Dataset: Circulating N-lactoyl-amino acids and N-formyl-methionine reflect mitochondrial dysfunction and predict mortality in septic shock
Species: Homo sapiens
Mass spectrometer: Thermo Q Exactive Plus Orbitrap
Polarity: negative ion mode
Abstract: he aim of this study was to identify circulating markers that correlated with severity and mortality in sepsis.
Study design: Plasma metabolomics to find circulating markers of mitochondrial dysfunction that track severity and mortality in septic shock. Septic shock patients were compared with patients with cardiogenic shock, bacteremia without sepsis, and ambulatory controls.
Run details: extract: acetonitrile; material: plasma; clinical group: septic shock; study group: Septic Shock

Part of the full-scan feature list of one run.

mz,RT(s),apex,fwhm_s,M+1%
406.082,306,3.8e5,6,-
89.028,306,3.5e5,12,-
401.697,306,3.3e5,6,-
217.083,306,3.2e5,7,-
292.086,306,3.1e5,5,-
89.021,306,2.8e5,9,-
247.102,306,2.1e5,6,-
88.997,306,2.0e5,10,-
239.083,306,1.9e5,10,-
218.067,306,1.5e5,5,-
70.994,306,1.3e5,7,-
223.056,307,9.3e5,10,-
319.115,307,7.4e5,6,-
181.018,307,7.1e5,10,-
249.062,307,6.0e5,6,-
86.025,307,5.8e5,8,-
335.129,307,4.5e5,8,-
179.063,307,4.5e5,7,-
145.062,307,3.9e5,12,-
185.067,307,3.7e5,8,-
133.014,307,3.1e5,16,-
225.055,307,3.0e5,10,-
320.080,307,2.8e5,7,-
278.118,307,2.5e5,12,-
172.109,307,2.2e5,5,-
343.125,307,2.2e5,12,-
227.079,307,2.0e5,12,-
402.104,307,1.7e5,16,-
89.015,307,1.7e5,8,-
127.040,307,1.3e5,17,-
112.040,307,1.2e5,17,-
302.155,307,1.1e5,10,-
193.072,308,9.1e5,7,-
329.109,308,7.1e5,7,-
317.109,308,5.8e5,7,-
216.099,308,5.4e5,6,-
325.135,308,4.2e5,6,-
162.059,308,4.0e5,5,-
270.062,308,3.9e5,6,-
109.041,308,3.6e5,14,-
120.057,308,3.2e5,12,-
305.161,308,3.1e5,12,-
127.001,308,3.0e5,10,-
185.083,308,2.6e5,7,-
271.067,308,2.4e5,14,-
179.134,308,2.4e5,8,-
113.029,308,2.3e5,9,-
110.045,308,2.3e5,12,-
120.045,308,2.2e5,9,-
320.110,308,2.0e5,7,-
193.035,308,1.4e5,9,-
139.051,309,7.5e5,6,-
88.041,309,6.4e5,6,-
237.065,309,5.9e5,6,-
76.040,309,5.7e5,13,-
153.017,309,5.5e5,12,-
317.130,309,4.9e5,6,-
378.151,309,4.5e5,13,-
107.035,309,4.3e5,12,-
112.017,309,4.2e5,12,-
99.046,309,4.1e5,13,-
261.059,309,3.9e5,9,-
219.064,309,3.4e5,5,-
153.092,309,3.3e5,9,-
94.039,309,2.9e5,12,-
104.062,309,2.8e5,8,-
171.066,309,2.5e5,7,-
156.027,309,2.2e5,14,-
91.004,309,2.2e5,9,-
182.057,309,2.0e5,5,-
243.135,309,1.8e5,13,-
183.061,309,1.5e5,17,-
86.052,309,1.3e5,9,-
371.160,310,9.9e5,10,-
75.000,310,9.4e5,12,-
99.009,310,9.3e5,14,-
166.062,310,9.2e5,13,-
316.117,310,8.8e5,6,-
97.030,310,8.6e5,13,-
557.260,310,8.0e5,6,-
104.035,310,7.9e5,12,-
122.045,310,7.4e5,12,-
244.094,310,6.7e5,12,-
158.046,310,6.0e5,9,-
541.265,310,4.7e5,6,-
102.046,310,4.3e5,12,-
567.317,310,3.6e5,5,-
231.082,310,3.4e5,14,-
382.183,310,3.2e5,6,-
251.114,310,3.1e5,12,-
81.035,310,3.0e5,13,-
559.209,310,2.4e5,13,-
377.146,310,2.1e5,13,-
388.204,310,1.8e5,5,-
141.019,310,1.8e5,15,-
121.033,310,1.7e5,6,-
558.211,310,1.3e5,5,-
373.113,310,1.3e5,9,-
91.059,310,1.2e5,6,-
187.081,311,8.4e5,13,-
225.062,311,8.2e5,10,-
134.977,311,7.8e5,9,-
183.070,311,7.6e5,12,-
148.052,311,5.8e5,13,-
553.189,311,5.0e5,13,-
118.051,311,4.6e5,7,-
252.074,311,4.3e5,9,-
547.169,311,3.3e5,13,-
292.034,311,2.9e5,7,-
237.092,311,2.6e5,14,-
121.039,311,2.6e5,13,-
364.137,311,2.4e5,10,-
225.088,311,2.2e5,20,-
552.192,311,2.0e5,7,-
267.080,311,2.0e5,7,-
256.050,311,2.0e5,9,-
153.059,311,2.0e5,12,-
111.009,311,1.9e5,19,-
157.051,311,1.7e5,10,-
204.051,311,1.6e5,10,-
313.068,311,1.4e5,5,-
159.030,311,1.4e5,20,-
227.087,313,9.0e5,12,-
215.067,313,7.4e5,6,-
117.031,313,7.3e5,5,-
135.048,313,5.4e5,9,-
282.120,313,4.7e5,5,-
127.051,313,4.7e5,5,-
303.114,313,4.4e5,5,-
176.056,313,3.9e5,17,-
233.078,313,3.8e5,6,-
459.151,313,3.5e5,5,-
375.130,313,3.0e5,14,-
135.008,313,2.9e5,9,-
243.124,313,2.1e5,5,-
142.014,313,1.6e5,6,-
156.012,313,1.6e5,28,-
94.030,313,1.1e5,14,-
110.025,313,9.2e4,20,-
179.065,314,7.6e5,8,-
101.061,314,7.5e5,8,-
275.054,314,6.9e5,5,-
348.140,314,5.0e5,6,-
162.041,314,4.5e5,5,-
211.061,314,4.2e5,5,-
204.088,314,4.0e5,7,-
307.067,314,3.4e5,7,-
207.051,314,2.5e5,15,-
230.103,314,2.5e5,5,-
112.986,314,2.5e5,8,-
179.083,314,1.4e5,5,-
117.929,314,1.4e5,19,-
93.010,314,1.3e5,17,-
179.029,314,1.0e5,7,-
319.067,315,9.5e5,5,-
256.991,315,8.9e5,7,-
342.120,315,8.7e5,6,-
411.127,315,7.9e5,3,-
211.028,315,6.0e5,9,-
168.981,315,5.4e5,6,-
179.136,315,4.9e5,13,-
256.094,315,3.8e5,5,-
160.089,315,3.3e5,5,-
267.110,315,3.2e5,3,-
179.068,315,3.1e5,15,-
96.960,315,3.0e5,6,-
265.093,315,2.9e5,5,-
400.039,315,2.7e5,5,-
112.999,315,2.6e5,5,-
572.070,315,2.6e5,5,-
353.105,315,2.2e5,5,-
199.007,315,1.6e5,5,-
193.035,315,1.5e5,9,-
258.029,315,1.3e5,9,-
123.008,315,1.3e5,10,-
287.125,315,1.2e5,6,-
329.099,316,8.9e5,11,-
284.145,316,8.5e5,6,-
580.067,316,8.4e5,4,16
245.043,316,7.1e5,4,-
322.083,316,7.0e5,9,-
154.966,316,5.9e5,5,-
266.947,316,5.5e5,6,-
334.042,316,5.2e5,5,-
158.082,316,4.5e5,6,-
278.981,316,4.4e5,5,-
386.060,316,4.3e5,7,-
200.986,316,4.1e5,5,-
178.976,316,3.9e5,17,-
446.153,316,3.6e5,4,-
122.000,316,3.2e5,5,-
328.103,316,2.8e5,9,-
145.014,316,2.7e5,5,-
335.253,316,2.6e5,5,-
334.843,316,2.4e5,6,-
83.764,316,1.6e5,6,-
115.076,316,1.6e5,35,-
134.895,316,1.6e5,4,-
343.995,316,1.2e5,5,-
124.040,316,1.1e5,33,-
322.097,316,1.0e5,5,-
331.054,316,7.8e4,6,-
124.015,317,8.8e5,7,-
178.979,317,3.1e5,7,-
81.009,317,1.3e5,6,-
693.088,317,1.3e5,5,-
283.264,317,1.1e5,15,-
183.066,318,3.6e5,5,-
305.081,318,2.4e5,5,-
598.078,318,2.2e5,5,-
187.098,318,2.1e5,5,-
503.079,318,1.7e5,5,-
157.123,318,1.5e5,17,-
351.110,318,8.7e4,5,-
129.092,318,7.7e4,7,-
281.249,318,6.7e4,8,-
145.051,318,5.3e4,8,-
189.003,320,3.8e5,8,-
239.004,320,3.7e5,5,-
266.071,320,2.4e5,7,-
209.067,320,2.0e5,13,-
196.029,320,1.9e5,6,-
325.095,320,1.2e5,6,-
430.050,320,1.1e5,6,-
106.059,320,1.0e5,13,-
157.087,320,6.0e4,8,-
337.095,321,3.4e5,7,-
415.184,321,1.6e5,6,-
256.237,321,8.8e4,17,-
208.046,321,7.7e4,5,-
373.126,322,9.0e5,5,-
315.094,322,8.4e5,5,-
321.114,322,4.5e5,5,-
394.136,322,4.0e5,5,-
264.998,322,2.9e5,7,-
204.977,322,2.7e5,4,-
160.062,322,2.0e5,6,-
359.099,322,1.9e5,5,-
157.062,322,1.6e5,5,-
112.986,322,1.5e5,10,-
215.093,322,1.4e5,6,-
135.045,322,7.6e4,24,-
220.887,322,6.6e4,5,-
279.099,322,6.4e4,5,-
199.170,322,5.7e4,10,-
115.051,322,5.4e4,5,-
236.861,323,2.7e5,4,-
185.082,323,2.6e5,5,-
94.981,323,1.2e5,11,-
172.986,323,1.0e5,5,-
252.893,324,2.6e5,8,-
247.023,324,2.5e5,6,-
146.082,324,1.9e5,7,-
378.104,324,1.8e5,5,-
160.949,324,1.0e5,7,-
183.060,324,8.1e4,6,-
238.093,326,4.8e5,7,-
233.007,326,4.2e5,7,-
200.033,326,2.2e5,6,-
217.012,326,2.1e5,11,-
244.114,326,1.9e5,6,-
168.991,326,1.8e5,8,-
118.051,326,1.7e5,6,-
215.104,326,1.6e5,6,-
283.053,326,1.2e5,6,-
253.093,326,9.4e4,10,-
134.047,326,7.5e4,12,-
254.891,326,6.2e4,6,-
178.072,326,4.8e4,5,-
337.055,327,5.8e5,7,-
289.033,327,3.9e5,5,-
187.001,327,3.5e5,14,-
238.994,327,3.5e5,12,-
190.011,327,3.2e5,7,-
343.074,327,3.1e5,7,-
277.033,327,3.0e5,8,-
240.952,327,1.9e5,12,-
156.967,327,1.9e5,7,-
214.049,327,1.7e5,9,-
263.018,327,1.5e5,7,-
134.944,327,1.5e5,15,-
435.031,327,1.3e5,8,-
171.067,327,9.6e4,6,-
441.051,327,9.0e4,6,-
630.903,327,6.1e4,5,-
392.880,328,9.8e5,16,9
588.834,328,7.9e5,13,14
490.857,328,5.9e5,14,10
336.971,328,5.9e5,10,-
744.853,328,5.9e5,8,21
452.902,328,5.6e5,13,13
784.788,328,4.9e5,10,24
550.878,328,4.9e5,12,18
132.947,328,4.2e5,14,-
238.058,328,4.0e5,6,-
454.919,328,4.0e5,8,-
434.948,328,3.9e5,8,-
648.854,328,3.6e5,12,-
354.925,328,2.9e5,13,-
552.896,328,2.5e5,9,-
143.970,328,2.2e5,13,-
436.906,328,2.0e5,12,-
650.851,328,1.9e5,7,-
606.864,328,1.7e5,12,-
842.830,328,1.7e5,8,-
532.925,328,1.4e5,9,-
139.994,328,1.4e5,18,-
412.908,328,1.4e5,10,-
690.809,328,1.1e5,12,-
171.006,328,1.1e5,13,-
436.946,328,1.1e5,7,-
328.901,328,9.4e4,10,-
742.778,328,8.8e4,13,-
644.800,328,8.3e4,13,-
296.919,328,7.1e4,5,-
394.896,328,7.0e4,6,-
140.035,328,6.4e4,11,-
116.026,328,5.6e4,14,-
212.957,329,9.6e5,15,6
335.930,329,7.0e5,9,10
108.013,329,6.0e5,6,-
205.989,329,5.1e5,5,-
356.940,329,4.2e5,8,-
97.977,329,4.0e5,14,-
338.929,329,3.9e5,10,-
604.866,329,3.8e5,10,-
90.046,329,3.2e5,5,-
433.906,329,3.1e5,9,-
290.088,329,2.5e5,6,-
882.766,329,2.3e5,7,-
116.978,329,2.0e5,8,-
160.968,329,1.7e5,18,-
531.884,329,1.7e5,8,-
884.766,329,1.5e5,6,-
158.982,329,1.4e5,11,-
534.883,329,1.0e5,9,-
980.742,329,1.0e5,5,-
844.828,329,1.0e5,6,-
258.964,329,9.3e4,12,-
391.897,329,8.0e4,13,-
122.960,329,7.6e4,16,-
158.923,329,6.6e4,7,-
533.882,329,6.4e4,5,-
489.874,329,5.6e4,6,-
438.904,329,5.4e4,5,-
187.109,330,3.2e5,6,-
160.993,330,2.3e5,13,-
237.953,330,2.1e5,10,-
650.875,330,1.4e5,6,-
285.086,330,1.2e5,5,-
435.905,330,1.1e5,7,-
510.885,330,1.1e5,10,-
340.928,330,1.0e5,10,-
293.919,330,9.7e4,15,-
171.139,330,7.6e4,25,-
479.948,331,9.3e5,6,11
577.925,331,4.4e5,6,-
156.969,331,4.4e5,13,-
678.913,331,4.1e5,7,-
144.067,331,3.0e5,8,-
157.010,331,2.8e5,10,-
718.848,331,2.7e5,6,-
344.969,331,1.9e5,6,-
579.925,331,1.9e5,6,-
442.946,331,1.7e5,9,-
816.825,331,1.5e5,5,-
222.048,331,1.4e5,6,-
190.024,331,1.4e5,6,-
89.038,331,1.3e5,7,-
285.993,331,1.2e5,6,-
367.966,331,1.1e5,5,-
540.923,331,8.6e4,6,-
139.000,331,7.1e4,16,-
356.923,331,6.8e4,14,-
90.010,331,6.6e4,24,-
417.019,333,9.9e5,5,-
283.995,333,7.6e5,7,-
173.054,333,7.4e5,8,-
342.971,333,6.3e5,7,-
514.995,333,6.2e5,5,-
319.041,333,6.0e5,5,-
414.008,333,5.9e5,5,-
172.012,333,5.8e5,7,-
440.948,333,5.3e5,7,-
191.007,333,4.3e5,7,-
175.012,333,4.0e5,8,-
511.985,333,4.0e5,5,-
170.033,333,3.9e5,7,-
316.031,333,3.4e5,5,-
157.004,333,3.3e5,12,-
538.925,333,3.1e5,7,-
92.048,333,3.0e5,7,-
147.017,333,2.8e5,7,-
339.961,333,2.8e5,6,-
170.043,333,2.7e5,7,-
244.994,333,2.5e5,6,-
326.940,333,2.2e5,7,-
419.016,333,2.2e5,5,-
169.002,333,2.1e5,7,-
609.963,333,1.9e5,5,-
